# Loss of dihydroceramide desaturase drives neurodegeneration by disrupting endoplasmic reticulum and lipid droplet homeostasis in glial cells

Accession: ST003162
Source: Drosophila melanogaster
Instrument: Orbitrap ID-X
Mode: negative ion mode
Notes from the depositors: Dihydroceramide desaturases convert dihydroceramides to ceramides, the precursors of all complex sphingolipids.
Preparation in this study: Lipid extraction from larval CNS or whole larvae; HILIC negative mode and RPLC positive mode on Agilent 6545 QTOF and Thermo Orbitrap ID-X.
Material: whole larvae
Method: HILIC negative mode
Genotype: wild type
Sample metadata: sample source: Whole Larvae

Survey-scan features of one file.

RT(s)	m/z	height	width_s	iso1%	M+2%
289	157.037	1.3e5	6	-	-
289	147.030	9.8e4	17	-	-
289	91.022	8.1e4	3	-	-
289	179.056	6.2e4	3	-	-
289	110.985	4.7e4	2	-	-
289	129.019	8.0e4	22	-	-
289	97.041	5.4e4	4	-	-
289	161.045	3.7e4	14	-	-
290	112.052	4.8e4	9	-	-
290	202.083	2.1e4	7	-	-
291	99.020	6.1e4	1	-	-
291	134.895	1.1e5	2	-	-
291	114.058	4.9e4	6	12	-
291	267.074	4.7e4	2	-	-
291	96.970	4.2e4	3	-	-
291	136.892	2.9e4	3	-	-
291	132.868	2.6e4	2	-	-
291	148.044	1.7e4	2	-	-
291	98.967	1.6e4	2	-	-
291	194.082	1.3e4	3	-	-
292	383.100	1.2e5	6	12	3
292	179.056	6.4e4	3	-	-
292	130.041	1.7e4	3	-	-
292	103.040	3.4e4	13	-	-
292	382.104	2.3e4	7	-	-
292	368.109	2.0e4	3	-	-
293	74.025	3.3e4	7	-	-
293	91.030	7.1e4	7	7	-
293	76.970	5.2e4	4	-	-
294	147.030	1.0e5	6	-	-
294	112.052	6.3e4	24	-	-
294	116.928	5.5e4	3	-	-
294	116.025	3.8e4	29	-	-
294	83.025	6.2e4	13	-	-
294	119.025	4.7e4	15	-	-
294	87.009	4.4e4	6	-	-
294	168.078	3.2e4	11	-	-
294	291.049	2.9e4	6	-	-
294	281.088	2.5e4	8	-	-
294	394.077	2.2e4	8	-	-
295	90.010	4.1e4	18	-	-
295	92.025	3.7e4	9	-	-
296	89.024	2.0e5	2	-	-
296	166.054	6.9e4	25	-	-
296	191.020	6.8e4	13	-	-
296	231.099	1.8e4	10	-	-
296	116.035	1.6e4	24	-	-
296	259.094	1.5e4	9	-	-
297	76.970	6.0e4	4	-	-
298	91.030	6.5e4	3	-	-
298	359.157	1.4e4	12	21	-
299	115.059	6.9e4	8	-	-
299	121.041	3.0e4	12	-	-
299	114.936	3.7e4	7	-	-
300	83.025	7.2e4	32	-	-
300	96.970	2.1e4	28	-	-
300	314.041	1.5e4	4	-	-
301	178.051	1.7e5	16	-	-
301	97.041	6.8e4	22	-	-
301	123.902	5.1e4	11	-	-
301	130.931	3.3e4	24	-	-
301	180.063	1.8e5	3	-	-
301	130.087	1.8e5	14	-	-
301	91.022	1.2e5	2	-	-
301	99.020	7.6e4	26	-	-
301	180.059	7.0e4	2	-	-
301	135.945	6.6e4	23	-	-
301	141.021	6.1e4	27	-	-
301	120.054	5.8e4	2	-	-
301	180.083	4.2e4	6	-	-
301	292.059	3.7e4	4	-	-
301	137.940	2.5e4	19	-	-
301	102.056	2.0e4	17	-	-
301	209.030	1.6e4	3	-	-
301	158.036	1.4e4	14	-	-
302	116.072	1.4e5	14	-	-
302	88.040	1.3e5	7	-	-
302	360.130	4.8e4	10	-	-
302	114.936	4.7e4	2	-	-
302	214.072	2.1e4	13	-	-
302	347.103	1.5e4	5	-	-
302	144.057	1.5e4	11	-	-
302	91.030	7.8e4	12	-	-
302	463.159	4.5e4	4	-	-
302	245.078	4.8e4	10	-	-
302	391.154	3.9e4	10	-	-
302	281.249	3.8e4	19	-	-
302	172.063	2.2e4	38	-	-
302	136.052	1.5e4	35	-	-
303	202.049	1.5e5	7	-	-
303	202.071	1.2e5	5	-	-
303	91.022	1.1e5	4	-	-
303	384.126	3.9e4	10	-	-
303	182.076	2.8e4	7	-	-
303	253.218	2.5e4	7	-	-
303	133.041	2.3e4	15	-	-
303	179.711	1.3e4	9	-	-
303	76.970	8.8e4	13	-	-
303	216.043	4.3e4	6	-	-
303	114.936	3.7e4	15	-	-
